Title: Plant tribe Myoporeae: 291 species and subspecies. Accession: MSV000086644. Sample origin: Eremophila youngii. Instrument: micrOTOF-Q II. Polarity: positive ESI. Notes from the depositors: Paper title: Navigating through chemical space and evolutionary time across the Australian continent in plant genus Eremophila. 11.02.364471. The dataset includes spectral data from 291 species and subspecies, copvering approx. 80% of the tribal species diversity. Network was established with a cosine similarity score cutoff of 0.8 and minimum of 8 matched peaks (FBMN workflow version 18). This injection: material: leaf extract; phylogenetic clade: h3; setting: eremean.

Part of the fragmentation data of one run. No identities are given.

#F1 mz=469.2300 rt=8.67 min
85.0285  140,
95.0855  104,
97.0312  89,
105.0193  165,
109.1024  83,
123.0439  83,
127.0378  358,
145.0492  204,
147.1151  93,
161.1317  103,
203.1804  999,
204.1826  200,
221.1903  530,
222.1982  132

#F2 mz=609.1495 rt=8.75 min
85.0316  38,
145.0253  56,
177.0552  999,
178.0601  109,
197.1306  45,
313.0668  272,
314.0768  85,
317.0725  71,
415.1006  53,
433.1067  62

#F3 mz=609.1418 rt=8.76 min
145.0300  109,
149.0623  33,
177.0556  999,
178.0580  81,
271.0601  96,
291.0960  30,
313.0719  365,
314.0772  103,
314.1708  28,
321.0881  31,
415.1053  30,
433.1169  41,
592.1938  30

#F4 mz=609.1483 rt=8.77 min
105.0226  33,
145.0245  63,
177.0541  999,
178.0564  134,
271.0613  65,
272.0779  35,
313.0700  305,
314.0665  105,
379.0735  38,
433.1178  26,
591.1682  42

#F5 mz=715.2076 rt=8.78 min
137.0622  85,
145.0259  55,
177.0546  999,
178.0577  164,
179.0663  116,
195.0673  45,
233.0843  237,
234.0890  127,
249.1145  50,
339.1066  171,
340.1059  54,
358.1525  41

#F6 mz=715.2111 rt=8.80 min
137.0672  73,
149.0974  50,
177.0539  999,
178.0552  116,
179.0657  170,
195.0696  50,
197.0844  61,
233.0797  362,
233.2003  50,
234.0753  71,
339.1084  329,
340.1155  69

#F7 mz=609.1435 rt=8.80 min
105.0337  41,
145.0246  75,
177.0560  999,
178.0618  71,
313.0700  288,
314.0799  55

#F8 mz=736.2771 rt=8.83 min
128.0022  42,
137.0612  193,
138.0656  40,
161.0567  108,
291.1037  261,
292.1085  101,
323.1291  999,
323.2808  51,
324.1302  246,
445.1678  253,
446.1801  139

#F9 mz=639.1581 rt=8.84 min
147.0424  123,
177.0557  387,
178.0674  57,
218.1185  85,
233.1154  599,
234.1186  142,
251.1340  105,
252.1313  72,
288.0852  54,
301.0712  999,
302.0795  255,
317.0594  73,
331.0780  302,
332.0694  61

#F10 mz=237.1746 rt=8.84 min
69.0328  999,
81.0682  240,
93.0707  568,
95.0860  253,
105.0709  150,
107.0884  314,
109.0636  130,
109.1001  398,
111.0835  185,
121.1014  142,
123.1160  392,
135.0820  360,
135.1177  623,
159.1167  145

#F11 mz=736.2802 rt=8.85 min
105.0312  34,
137.0622  182,
138.0749  34,
161.0596  167,
199.0786  50,
274.1237  39,
291.1004  422,
323.1294  999,
324.1267  244,
325.1255  37,
329.2873  34,
445.1683  305,
446.1633  106,
471.0714  34

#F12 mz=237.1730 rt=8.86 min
69.0335  999,
81.0690  260,
91.0548  105,
93.0709  665,
95.0848  128,
107.0856  303,
109.0645  129,
109.1007  497,
111.0797  264,
121.0995  118,
123.1167  224,
135.0805  387,
135.1165  709,
159.1164  90

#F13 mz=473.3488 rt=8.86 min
109.1011  34,
135.1155  47,
219.1736  114,
220.1884  20,
237.1862  999,
238.1888  138

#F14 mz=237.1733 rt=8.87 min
67.0542  114,
69.0332  999,
81.0692  206,
93.0703  782,
95.0857  149,
107.0857  286,
109.0647  109,
109.1016  508,
111.0807  223,
121.1015  96,
123.1165  234,
135.0807  340,
135.1165  726,
219.1738  84

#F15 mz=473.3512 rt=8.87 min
135.1148  21,
219.1749  100,
220.1790  21,
237.1852  999,
238.1879  159

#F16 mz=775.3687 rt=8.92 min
179.0703  203,
197.0751  87,
223.1301  109,
237.1843  999,
238.1887  111,
241.1549  48,
325.1246  63,
345.1829  145,
345.2549  59,
346.1719  75,
355.1062  94

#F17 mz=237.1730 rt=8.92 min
67.0548  102,
69.0333  999,
81.0696  232,
93.0700  789,
95.0853  123,
107.0859  317,
109.0656  125,
109.1014  533,
111.0809  237,
121.1005  132,
123.1171  270,
135.0814  363,
135.1164  891,
219.1740  95

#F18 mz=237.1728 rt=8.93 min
67.0541  107,
69.0331  999,
81.0697  262,
91.0547  97,
93.0700  718,
95.0849  131,
107.0853  298,
109.0646  107,
109.1005  559,
111.0805  260,
121.1013  144,
123.1164  255,
135.0801  375,
135.1163  790

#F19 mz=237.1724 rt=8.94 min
67.0537  114,
69.0332  999,
81.0693  229,
93.0704  761,
95.0853  127,
107.0856  291,
109.0652  107,
109.1017  477,
111.0807  235,
121.1019  133,
123.1176  208,
135.0806  375,
135.1168  755,
219.1757  110

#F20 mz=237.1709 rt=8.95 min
69.0331  999,
81.0694  268,
93.0702  791,
95.0854  115,
107.0854  302,
109.0646  123,
109.1011  500,
111.0808  237,
121.1008  135,
123.1168  269,
135.0809  380,
135.1161  802,
163.1115  102,
219.1725  125

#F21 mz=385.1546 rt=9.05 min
107.0489  29,
151.0757  999,
152.0801  91,
174.0706  28,
188.0834  38,
189.0924  296,
190.0927  24,
191.1111  26,
201.0909  57,
203.1069  68,
229.0819  32,
247.0967  191,
248.1019  53

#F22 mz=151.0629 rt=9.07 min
77.0378  182,
78.0473  134,
79.0541  276,
80.0591  60,
89.0388  134,
90.0484  133,
91.0545  232,
93.0339  77,
105.0344  363,
106.0401  284,
107.0496  999,
108.0542  192,
135.0425  146,
136.0567  101

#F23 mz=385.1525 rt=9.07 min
151.0751  999,
152.0790  90,
188.0825  37,
189.0921  279,
190.0935  39,
191.1110  21,
201.0931  31,
203.1075  58,
229.0864  20,
247.0968  205,
248.1011  22

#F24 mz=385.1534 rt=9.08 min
151.0757  999,
152.0803  98,
188.0854  33,
189.0918  256,
190.0950  37,
201.0899  40,
203.1074  60,
229.0896  22,
247.0976  201,
248.1010  36,
339.1578  21

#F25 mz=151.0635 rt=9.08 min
65.0382  80,
77.0363  162,
78.0455  172,
79.0537  228,
80.0614  51,
89.0380  86,
90.0473  144,
91.0547  109,
93.0327  55,
105.0349  251,
106.0398  182,
107.0495  999,
108.0551  268,
135.0435  225

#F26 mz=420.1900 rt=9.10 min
107.0479  24,
151.0756  999,
152.0799  81,
189.0917  188,
190.0950  24,
201.0908  36,
203.1044  40,
229.0817  29,
247.0978  561,
248.0997  124,
249.0950  27,
339.1559  34

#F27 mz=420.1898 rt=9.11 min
151.0756  999,
152.0777  81,
189.0909  162,
190.0933  26,
201.0894  40,
203.1091  32,
229.0837  23,
247.0971  574,
248.1006  86,
339.1595  31

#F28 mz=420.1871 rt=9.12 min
151.0754  999,
152.0813  79,
188.0847  27,
189.0928  207,
190.1022  28,
191.1045  25,
203.1080  40,
219.0978  24,
229.0830  36,
247.0966  661,
248.1006  109,
249.0993  21

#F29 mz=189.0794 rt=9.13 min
115.0536  361,
116.0576  118,
117.0736  117,
128.0634  170,
129.0692  163,
131.0487  537,
143.0489  218,
144.0603  163,
145.0643  295,
155.0584  121,
158.0729  578,
159.0447  606,
174.0673  999,
175.0700  123

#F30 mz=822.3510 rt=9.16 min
151.0746  97,
152.0793  23,
247.0969  999,
247.1955  26,
248.0980  182,
248.1555  34,
385.1643  740,
386.1658  167,
387.1758  34,
420.2030  449,
421.2064  119

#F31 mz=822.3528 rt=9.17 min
151.0774  111,
152.0776  21,
247.0962  999,
248.1013  173,
385.1671  598,
386.1700  189,
420.2029  379,
420.2667  97,
421.1884  104

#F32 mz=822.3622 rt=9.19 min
151.0752  107,
247.0971  999,
248.1008  181,
385.1638  780,
386.1660  131,
420.2023  539,
421.2086  97,
623.2576  26

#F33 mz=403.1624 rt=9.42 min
151.0756  197,
152.0799  63,
161.1003  75,
165.0554  999,
167.0679  110,
189.1099  105,
203.1063  146,
205.0840  128,
217.0816  400,
219.0966  81,
235.0948  93,
314.1066  69,
336.1311  65,
355.1503  66

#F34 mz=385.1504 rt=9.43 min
151.0755  999,
152.0788  82,
165.0547  134,
166.0553  20,
189.0920  109,
190.0889  24,
219.1009  26,
247.0940  36,
355.1535  67

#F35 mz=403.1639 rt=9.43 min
81.0338  92,
137.0577  62,
151.0760  436,
152.0754  87,
161.0962  82,
165.0536  999,
166.0588  83,
167.0691  94,
172.0898  60,
189.0912  65,
189.1175  65,
203.1043  131,
205.0868  65,
217.0845  286

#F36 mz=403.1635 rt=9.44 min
151.0737  502,
152.0751  43,
161.0987  89,
165.0531  999,
166.0567  160,
167.0645  46,
188.0836  54,
189.0928  87,
203.1104  153,
205.0808  86,
217.0891  178,
219.0999  80,
337.1339  85,
355.1551  65

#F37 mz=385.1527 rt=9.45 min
151.0752  999,
152.0779  123,
165.0545  169,
189.0915  106,
190.1056  25,
217.0869  31,
219.1022  26,
247.1128  22,
355.1618  70

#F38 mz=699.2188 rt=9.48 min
81.0804  47,
147.0483  43,
151.0757  34,
177.0553  999,
178.0574  67,
179.0780  110,
195.0669  33,
321.0875  37,
339.1182  148,
340.1073  71,
565.7385  36,
597.0225  35

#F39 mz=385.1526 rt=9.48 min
137.0621  40,
151.0754  999,
152.0797  94,
165.0550  293,
189.0922  102,
203.0689  25,
217.0867  30,
219.1005  38,
247.1001  25,
355.1548  63,
356.1592  22

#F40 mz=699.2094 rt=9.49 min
145.0307  76,
177.0557  999,
178.0578  146,
179.0700  149,
195.0686  86,
197.0784  55,
203.2533  42,
301.0808  52,
321.0938  76,
339.1074  190,
339.1531  81

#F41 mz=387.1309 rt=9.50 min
137.0592  116,
151.0758  999,
152.0767  154,
165.0550  678,
166.0596  77,
189.0917  103,
190.0937  28,
191.0736  39,
203.0701  69,
217.0858  34,
219.1013  33,
247.0960  26,
355.1584  46,
385.1747  39

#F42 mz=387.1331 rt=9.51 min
137.0592  109,
139.0770  41,
151.0760  999,
152.0780  234,
165.0553  781,
166.0569  65,
167.0643  51,
189.0908  87,
203.0727  69,
217.0852  28,
219.0985  52,
247.0932  28,
355.1553  44,
385.1608  40

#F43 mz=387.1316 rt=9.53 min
137.0604  118,
139.0756  40,
151.0753  999,
152.0800  216,
165.0552  732,
166.0602  84,
167.0678  45,
189.0905  112,
191.0730  51,
203.0760  62,
247.1025  46,
248.1366  35,
355.1581  65,
356.1536  36

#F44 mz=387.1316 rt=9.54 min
137.0615  71,
151.0766  999,
152.0781  206,
165.0547  610,
166.0568  62,
167.0658  56,
189.0934  94,
190.0949  38,
191.0710  60,
191.1078  40,
203.0688  48,
219.0671  31,
355.1687  36,
356.1542  31

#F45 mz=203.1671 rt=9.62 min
67.0537  351,
69.0699  199,
79.0532  234,
81.0695  599,
91.0543  690,
93.0716  269,
95.0854  922,
105.0704  999,
107.0861  350,
109.1016  535,
119.0847  878,
121.1009  282,
133.1019  353,
147.1153  664

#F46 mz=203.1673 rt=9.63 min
67.0539  321,
69.0696  177,
79.0544  295,
81.0695  523,
91.0548  715,
93.0703  475,
95.0856  863,
105.0699  999,
107.0853  367,
109.1003  459,
119.0851  800,
121.1022  261,
133.1007  395,
147.1167  690

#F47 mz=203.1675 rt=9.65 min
67.0541  394,
69.0696  135,
79.0546  250,
81.0697  406,
91.0544  636,
93.0705  380,
95.0857  779,
105.0699  999,
107.0857  326,
109.1011  425,
119.0854  840,
121.1016  224,
133.1010  339,
147.1170  550

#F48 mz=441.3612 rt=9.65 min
95.0871  67,
107.0851  38,
109.1019  87,
121.1011  53,
123.1170  74,
133.1009  73,
135.1165  36,
147.1180  78,
149.1321  60,
161.1315  71,
203.1796  999,
204.1833  148,
221.1900  297,
222.1957  54

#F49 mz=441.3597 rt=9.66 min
95.0859  82,
109.1010  97,
121.1016  45,
123.1170  91,
133.0996  64,
135.1164  37,
147.1164  110,
149.1335  61,
161.1319  80,
203.1793  999,
204.1821  159,
221.1898  336,
222.1935  50,
423.3596  36

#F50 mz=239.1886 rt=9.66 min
81.0692  503,
93.0706  572,
95.0866  826,
105.0702  933,
107.0847  890,
109.1014  818,
119.0857  565,
121.1011  591,
123.1158  578,
133.1011  610,
147.1180  999,
149.1329  772,
161.1345  415,
203.1770  505

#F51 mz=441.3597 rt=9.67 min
95.0861  75,
107.0863  38,
109.1013  66,
121.1021  53,
123.1166  76,
133.1013  52,
147.1160  82,
149.1324  66,
161.1335  85,
203.1801  999,
204.1825  143,
221.1899  295,
222.1923  47,
423.3596  34

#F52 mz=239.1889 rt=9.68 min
81.0702  435,
93.0708  442,
95.0862  792,
105.0696  999,
107.0873  555,
109.1012  977,
119.0846  751,
121.0996  673,
123.1162  595,
133.1013  626,
147.1182  783,
149.1321  721,
161.1318  377,
203.1811  575

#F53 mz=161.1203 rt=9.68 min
77.0402  86,
79.0561  161,
81.0689  110,
91.0536  291,
93.0688  68,
103.0536  121,
105.0695  999,
106.0777  121,
116.0643  65,
117.0697  160,
119.0865  222,
120.0873  59,
131.0860  71,
133.1027  60

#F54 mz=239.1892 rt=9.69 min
81.0690  482,
93.0715  389,
95.0858  710,
105.0700  830,
107.0853  521,
109.1012  904,
119.0879  434,
121.1012  432,
123.1158  396,
133.1012  722,
147.1167  999,
149.1306  574,
161.1317  460,
203.1805  540

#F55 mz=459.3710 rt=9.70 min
95.0855  70,
105.0709  24,
107.0849  26,
109.1018  103,
123.1192  26,
133.1017  39,
147.1156  65,
149.1326  40,
161.1333  54,
203.1797  999,
204.1825  134,
221.1905  621,
222.1934  89,
239.2004  71

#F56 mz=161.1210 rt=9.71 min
65.0365  88,
79.0553  181,
81.0669  114,
91.0544  500,
103.0542  132,
104.0607  90,
105.0699  999,
106.0713  159,
115.0535  119,
117.0687  164,
119.0844  416,
120.0852  135,
131.0829  131,
133.1055  147

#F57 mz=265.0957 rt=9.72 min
157.0642  72,
158.0703  158,
160.0884  64,
172.0873  200,
173.0580  167,
174.0658  285,
188.0824  551,
189.0909  999,
190.0920  71,
201.0909  467,
202.0962  171,
203.1090  178,
229.0854  77,
247.0914  130

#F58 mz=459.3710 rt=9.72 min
95.0873  45,
109.1025  60,
121.1002  27,
123.1180  38,
133.1014  47,
147.1181  59,
149.1343  29,
161.1324  71,
163.1478  26,
203.1796  999,
204.1830  144,
221.1904  688,
222.1938  101,
239.2001  84

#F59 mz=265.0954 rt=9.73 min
157.0639  44,
158.0712  97,
172.0877  159,
173.0644  87,
174.0659  232,
188.0829  393,
189.0906  999,
190.0988  92,
201.0919  372,
202.0975  90,
203.1059  200,
229.0905  82,
230.0860  42,
247.0979  61

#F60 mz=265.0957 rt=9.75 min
157.0637  44,
158.0735  82,
172.0896  207,
173.0604  110,
173.0912  53,
174.0665  268,
188.0842  459,
189.0907  999,
190.0935  115,
201.0897  440,
202.0968  116,
203.1064  159,
229.0905  60,
247.0956  63
